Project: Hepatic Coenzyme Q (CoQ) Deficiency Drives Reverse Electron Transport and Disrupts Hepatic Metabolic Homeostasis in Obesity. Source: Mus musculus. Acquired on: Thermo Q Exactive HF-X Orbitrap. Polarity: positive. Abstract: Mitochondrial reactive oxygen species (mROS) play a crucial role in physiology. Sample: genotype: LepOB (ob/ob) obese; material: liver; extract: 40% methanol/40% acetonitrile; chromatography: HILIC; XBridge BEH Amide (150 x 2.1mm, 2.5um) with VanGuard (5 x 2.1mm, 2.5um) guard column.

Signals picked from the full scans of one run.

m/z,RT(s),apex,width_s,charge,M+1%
633.009,560,9.6e4,8,-,-
426.992,560,7.7e4,7,-,-
324.059,560,6.2e4,6,-,-
605.009,560,4.8e4,6,-,-
626.991,560,4.4e4,7,-,-
254.976,560,3.3e4,10,-,-
274.972,560,3.1e4,7,-,-
297.022,560,3.0e4,8,-,-
282.048,560,3.0e4,10,-,-
654.991,560,2.7e4,6,-,-
130.967,560,2.4e4,50,-,-
292.982,560,2.4e4,6,-,-
359.026,560,2.3e4,27,-,-
280.092,560,2.0e4,24,-,-
221.090,560,1.9e4,69,-,-
112.051,560,1.8e4,6,-,-
161.024,560,1.7e4,13,-,-
206.067,560,1.5e4,81,-,-
447.068,562,9.3e4,6,-,-
303.087,562,2.2e4,57,-,-
283.045,562,2.1e4,17,-,-
284.053,563,2.6e4,6,-,-
235.061,563,2.4e4,36,-,-
527.159,565,1.2e5,12,1,17
522.203,565,4.3e4,12,-,-
231.066,565,3.9e4,47,-,-
156.042,565,3.0e4,7,-,-
302.103,565,1.8e4,41,-,-
226.905,568,3.0e4,24,-,-
264.889,568,1.7e4,21,-,-
186.912,569,7.4e4,24,-,-
177.958,569,6.0e4,24,-,-
262.907,569,5.9e4,13,-,-
220.926,569,5.3e4,24,-,-
240.916,569,3.5e4,24,-,-
284.889,569,3.2e4,13,-,-
218.934,569,2.8e4,25,-,-
242.907,569,2.8e4,25,-,-
261.110,569,2.3e4,44,-,-
198.906,569,2.2e4,24,-,-
300.892,569,2.0e4,13,-,-
218.984,571,5.0e4,24,-,-
136.074,571,4.4e4,41,-,-
243.027,571,4.4e4,13,-,-
109.029,571,4.3e4,6,-,-
129.053,571,3.6e4,38,-,-
237.979,571,2.6e4,14,-,-
195.968,571,2.5e4,14,-,-
176.924,571,2.0e4,20,-,-
124.938,571,1.8e4,18,-,-
157.084,571,1.6e4,37,-,-
322.070,572,7.7e4,10,-,-
283.019,572,4.6e4,8,-,-
217.950,572,2.0e4,24,-,-
305.001,572,1.7e4,6,-,-
189.053,572,1.6e4,42,-,-
322.874,572,1.6e4,10,-,-
206.118,574,2.5e4,189,-,-
361.079,574,1.8e4,8,-,-
409.154,574,1.7e4,13,-,-
339.097,574,1.6e4,7,-,-
164.009,575,1.2e5,8,-,-
346.041,575,5.3e4,7,-,-
207.972,575,3.6e4,8,-,-
101.116,575,3.1e4,88,-,-
120.966,575,2.6e4,13,-,-
305.949,575,1.8e4,7,-,-
265.116,576,6.7e4,44,-,-
185.991,576,6.2e4,8,-,-
397.103,576,2.1e4,5,-,-
302.144,576,1.9e4,43,-,-
112.051,578,8.7e4,9,-,-
653.132,578,4.6e4,6,-,-
229.051,579,5.4e4,68,-,-
194.058,579,3.4e4,7,-,-
192.050,579,1.9e4,6,-,-
255.157,580,1.7e4,39,-,-
162.907,580,1.5e4,17,-,-
152.057,582,1.2e5,7,-,-
112.087,582,2.1e4,41,-,-
386.047,583,1.0e5,7,-,-
408.029,583,4.1e4,6,-,-
335.064,583,2.2e4,9,-,-
430.011,583,1.5e4,6,-,-
237.016,585,1.2e5,7,-,-
273.037,585,9.9e4,7,-,-
313.029,585,9.4e4,7,-,-
335.011,585,4.4e4,7,-,-
538.198,585,2.5e4,8,-,-
316.188,585,2.4e4,32,-,-
225.087,585,1.5e4,20,-,-
269.115,586,3.5e4,8,-,-
243.027,588,5.8e4,7,-,-
261.037,588,4.9e4,9,-,-
251.070,588,4.4e4,7,-,-
305.001,588,1.5e4,10,-,-
457.169,589,1.7e5,9,1,21
140.997,589,3.3e4,15,-,-
316.979,589,3.0e4,41,-,-
297.022,589,2.5e4,14,-,-
240.079,589,1.5e4,6,-,-
263.038,590,8.8e4,12,-,-
340.081,590,8.1e4,10,-,-
386.124,590,6.9e4,99,-,-
214.048,590,5.8e4,12,-,-
240.001,590,3.9e4,9,-,-
362.086,590,2.9e4,7,-,-
253.118,590,2.8e4,6,-,-
254.975,590,2.8e4,9,-,-
240.998,590,2.5e4,30,-,-
359.026,590,2.5e4,14,-,-
282.048,590,2.4e4,16,-,-
230.086,590,2.1e4,9,-,-
336.153,590,1.7e4,60,-,-
144.950,592,9.7e4,7,-,-
124.087,592,5.8e4,18,-,-
271.040,592,3.6e4,6,-,-
330.098,592,3.3e4,19,-,-
403.151,592,2.1e4,60,-,-
415.135,592,1.8e4,8,-,-
324.147,592,1.7e4,74,-,-
261.048,593,4.5e4,9,-,-
521.089,593,3.6e4,8,-,-
179.126,593,2.1e4,202,-,-
144.886,593,1.9e4,9,-,-
635.142,594,1.6e5,12,1,26
450.019,594,1.1e5,13,-,-
260.049,594,8.7e4,12,2,25
198.089,594,7.0e4,11,-,-
519.091,594,6.6e4,12,-,-
261.076,594,4.5e4,66,-,-
235.992,594,3.7e4,11,-,-
132.965,594,3.2e4,17,-,-
389.240,594,3.1e4,8,-,-
734.003,594,2.4e4,21,-,-
162.969,594,2.4e4,17,-,-
408.180,594,2.2e4,25,-,-
346.132,594,2.1e4,16,-,-
321.131,594,1.7e4,54,-,-
234.912,594,1.5e4,17,-,-
240.056,596,1.7e5,45,1,15
678.066,596,1.3e5,9,1,28
233.994,596,9.3e4,11,-,-
192.967,596,7.3e4,12,-,-
146.948,596,6.8e4,11,-,-
120.982,596,5.4e4,16,-,-
712.020,596,5.2e4,11,-,-
223.045,596,4.4e4,13,-,-
187.004,596,3.9e4,30,-,-
258.110,596,3.1e4,13,-,-
194.965,596,2.9e4,11,-,-
356.514,596,2.6e4,9,-,-
369.005,596,2.5e4,8,-,-
106.951,596,2.4e4,8,-,-
651.106,596,2.3e4,12,-,-
147.045,596,2.2e4,16,-,-
275.919,596,2.0e4,8,-,-
105.935,596,1.8e4,9,-,-
147.078,596,1.8e4,13,-,-
75.100,596,1.8e4,9,-,-
162.993,597,8.7e4,63,-,-
718.038,597,8.1e4,15,1,35
337.142,597,6.7e4,12,-,-
147.013,597,5.0e4,25,-,-
164.991,597,4.0e4,56,-,-
472.001,597,2.9e4,13,-,-
714.018,597,2.5e4,9,-,-
308.081,597,2.5e4,8,-,-
272.089,597,2.4e4,10,-,-
122.981,597,2.3e4,21,-,-
210.080,597,2.2e4,11,-,-
80.940,597,1.9e4,15,-,-
241.156,597,1.8e4,27,-,-
80.050,597,1.8e4,18,-,-
210.089,597,1.7e4,11,-,-
105.974,597,1.6e4,21,-,-
147.977,598,1.4e5,22,-,-
212.897,598,1.2e5,30,-,-
265.887,598,7.3e4,27,-,-
164.007,598,5.8e4,23,-,-
227.035,598,4.1e4,51,-,-
103.976,598,3.8e4,13,-,-
104.953,598,3.6e4,24,-,-
144.955,598,3.2e4,13,-,-
372.319,598,3.0e4,78,-,-
240.181,598,2.9e4,9,-,-
740.019,598,2.8e4,25,-,-
185.959,598,2.5e4,25,-,-
329.005,598,1.9e4,48,-,-
189.003,598,1.7e4,20,-,-
269.883,598,1.7e4,6,-,-
273.921,598,1.7e4,9,-,-
146.953,598,1.5e4,8,-,-
210.899,599,1.4e5,27,-,-
162.009,599,1.2e5,27,-,-
184.027,599,8.7e4,10,-,-
192.888,599,8.4e4,47,-,-
194.886,599,7.1e4,48,-,-
147.013,599,6.2e4,20,-,-
222.893,599,6.1e4,29,-,-
267.885,599,5.2e4,29,-,-
144.918,599,5.0e4,13,-,-
172.988,599,4.4e4,21,-,-
171.993,599,3.0e4,33,-,-
211.181,599,2.9e4,18,-,-
180.150,599,2.8e4,44,-,-
235.100,599,2.4e4,77,-,-
146.915,599,2.4e4,17,-,-
165.102,599,2.1e4,120,-,-
145.414,599,1.9e4,28,-,-
219.109,599,1.8e4,38,-,-
219.186,599,1.6e4,9,-,-
145.013,601,1.1e5,7,-,-
263.050,601,1.1e5,10,-,-
340.028,601,1.0e5,12,-,-
287.022,601,4.8e4,10,-,-
304.098,601,4.0e4,7,-,-
183.982,601,3.6e4,8,-,-
691.061,601,3.3e4,26,-,-
214.895,601,3.1e4,61,-,-
657.123,601,2.8e4,27,-,-
693.056,601,2.5e4,14,-,-
295.098,601,2.1e4,45,-,-
289.020,601,2.1e4,8,-,-
343.004,601,1.8e4,220,-,-
125.000,602,1.5e5,9,-,-
185.071,602,1.0e5,12,-,-
427.106,602,6.3e4,7,-,-
362.010,602,3.6e4,10,-,-
300.006,602,3.3e4,7,-,-
242.126,602,3.0e4,9,-,-
224.027,602,2.4e4,7,-,-
189.997,602,2.1e4,33,-,-
302.206,602,2.1e4,223,-,-
184.692,602,1.8e4,7,-,-
187.006,602,1.6e4,17,-,-
389.121,604,1.6e5,7,-,-
86.097,604,1.3e5,12,-,-
228.037,604,1.1e5,14,-,-
220.895,604,8.4e4,34,-,-
422.067,604,6.6e4,10,-,-
282.041,604,5.4e4,10,-,-
268.030,604,5.1e4,14,-,-
449.088,604,4.4e4,7,-,-
252.940,604,2.9e4,12,-,-
464.114,604,2.7e4,10,-,-
857.140,604,2.3e4,5,-,-
147.046,604,1.8e4,16,-,-
236.910,604,1.7e4,36,-,-
127.039,605,1.3e5,8,-,-
98.985,605,8.3e4,9,-,-
404.057,605,3.5e4,10,-,-
250.941,605,3.3e4,22,-,-
673.072,605,2.7e4,18,-,-
431.165,605,2.6e4,37,-,-
326.014,605,2.2e4,9,-,-
386.046,605,2.1e4,5,-,-
115.089,605,2.0e4,13,-,-
196.181,605,1.9e4,32,-,-
196.145,605,1.8e4,49,-,-
148.095,605,1.8e4,8,-,-
428.093,605,1.6e4,5,-,-
239.082,605,1.5e4,206,-,-
283.019,606,1.1e5,8,-,-
243.027,606,1.0e5,8,-,-
261.037,606,9.0e4,10,-,-
225.016,606,9.0e4,9,-,-
308.069,606,8.8e4,10,-,-
207.005,606,4.3e4,6,-,-
278.064,606,4.2e4,8,-,-
305.001,606,3.9e4,6,-,-
133.134,606,2.9e4,94,-,-
241.100,606,2.5e4,35,-,-
395.196,606,2.4e4,27,-,-
109.029,606,2.0e4,6,-,-
382.075,606,2.0e4,13,-,-
304.023,606,1.9e4,10,-,-
232.170,606,1.8e4,72,-,-
224.891,606,1.6e4,8,-,-
187.999,607,4.8e4,41,-,-
713.042,607,2.0e4,13,-,-
252.123,607,1.7e4,411,-,-
291.130,609,1.8e5,8,1,11
430.162,609,1.1e5,58,-,-
152.100,609,1.0e5,635,-,-
165.139,609,5.9e4,475,-,-
144.950,609,5.7e4,22,-,-
457.161,609,3.0e4,47,-,-
315.087,609,2.8e4,113,-,-
229.034,609,2.3e4,33,-,-
232.062,609,2.1e4,20,-,-
112.087,609,1.9e4,67,-,-
401.174,609,1.8e4,22,-,-
273.921,609,1.6e4,19,-,-
281.048,610,1.7e5,39,-,-
97.992,610,1.7e5,127,-,-
213.160,610,3.0e4,131,-,-
392.288,610,2.5e4,159,-,-
285.179,610,2.2e4,73,-,-
194.118,611,1.4e5,16,-,-
263.038,611,8.1e4,38,-,-
192.102,611,5.2e4,834,-,-
254.975,611,3.4e4,20,-,-
297.022,611,2.6e4,22,-,-
210.074,611,2.6e4,31,-,-
144.963,611,2.3e4,18,-,-
278.938,611,2.3e4,76,-,-
292.127,611,2.0e4,33,-,-
303.087,611,2.0e4,34,-,-
282.048,611,1.9e4,44,-,-
298.187,611,1.8e4,47,-,-
156.077,612,9.3e4,11,-,-
288.087,612,8.0e4,60,-,-
324.846,612,6.0e4,121,-,-
501.199,612,4.4e4,41,-,-
177.124,612,3.9e4,29,-,-
572.236,612,2.8e4,40,-,-
220.926,612,2.1e4,82,-,-
336.153,612,1.8e4,24,-,-
393.209,612,1.8e4,38,-,-
332.114,612,1.6e4,13,-,-
316.082,612,1.6e4,21,-,-
233.201,612,1.5e4,25,-,-
210.899,614,1.3e5,132,-,-
335.125,614,5.8e4,149,-,-
289.071,614,5.0e4,60,-,-
326.844,614,3.2e4,47,-,-
197.165,614,3.0e4,347,-,-
696.196,614,2.7e4,5,-,-
371.163,614,2.5e4,103,-,-
242.907,614,2.0e4,50,-,-
195.173,614,1.9e4,152,-,-
414.270,614,1.6e4,113,-,-
240.916,614,1.6e4,53,-,-
346.233,614,1.6e4,117,-,-
164.930,615,7.7e4,67,-,-
316.979,615,4.8e4,23,-,-
179.035,615,4.7e4,18,-,-
322.848,615,4.2e4,114,-,-
746.099,615,3.2e4,7,-,-
181.033,615,3.1e4,12,-,-
240.998,615,2.7e4,29,-,-
178.142,615,2.4e4,17,-,-
156.981,615,1.9e4,13,-,-
504.180,615,1.8e4,7,-,-
80.050,615,1.8e4,47,-,-
229.236,615,1.6e4,47,-,-
221.090,616,1.8e4,13,-,-
102.969,616,1.6e4,16,-,-
212.897,618,1.2e5,124,-,-
226.211,618,5.7e4,224,-,-
251.056,618,2.6e4,52,-,-
175.123,618,2.5e4,368,-,-
293.103,619,1.7e4,146,-,-
161.024,619,1.5e4,8,-,-
422.036,620,7.2e4,11,-,-
145.015,620,4.5e4,14,-,-
426.992,620,2.9e4,11,-,-
393.298,622,5.6e4,137,-,-
168.063,622,2.1e4,48,-,-
193.131,622,1.9e4,93,-,-
193.144,622,1.7e4,29,-,-
189.053,622,1.6e4,158,-,-
405.010,623,1.9e5,9,1,9
598.068,623,1.3e5,6,-,-
581.042,623,7.0e4,7,-,-
603.024,623,5.6e4,6,-,-
186.912,623,3.4e4,78,-,-
277.072,623,2.3e4,126,-,-
344.114,623,2.0e4,103,-,-
149.129,623,2.0e4,27,-,-
345.002,623,1.9e4,81,-,-
317.115,623,1.8e4,11,-,-
140.986,623,1.6e4,49,-,-
276.940,625,8.8e4,147,-,-
144.102,625,6.1e4,7,-,-
255.131,625,2.7e4,7,-,-
241.156,625,1.8e4,44,-,-
124.087,626,5.6e4,21,-,-
226.905,626,2.3e4,46,-,-
250.949,626,1.7e4,157,-,-
413.266,627,5.5e4,134,-,-
274.941,629,9.7e4,150,-,-
213.153,629,1.7e4,59,-,-
194.079,630,3.8e4,137,-,-
126.092,630,1.6e4,25,-,-
157.122,630,1.5e4,41,-,-
133.080,630,1.5e4,235,-,-
289.981,631,1.7e4,23,-,-
351.099,631,1.6e4,140,-,-
189.074,633,3.2e4,350,-,-
333.058,634,3.3e4,10,-,-
208.181,636,2.5e4,111,-,-
677.152,636,1.6e4,6,-,-
655.170,637,7.1e4,9,-,-
389.132,640,7.3e4,12,-,-
394.301,640,1.6e4,121,-,-
348.110,640,1.5e4,7,-,-
226.988,643,1.6e4,189,-,-
144.928,644,5.5e4,232,-,-
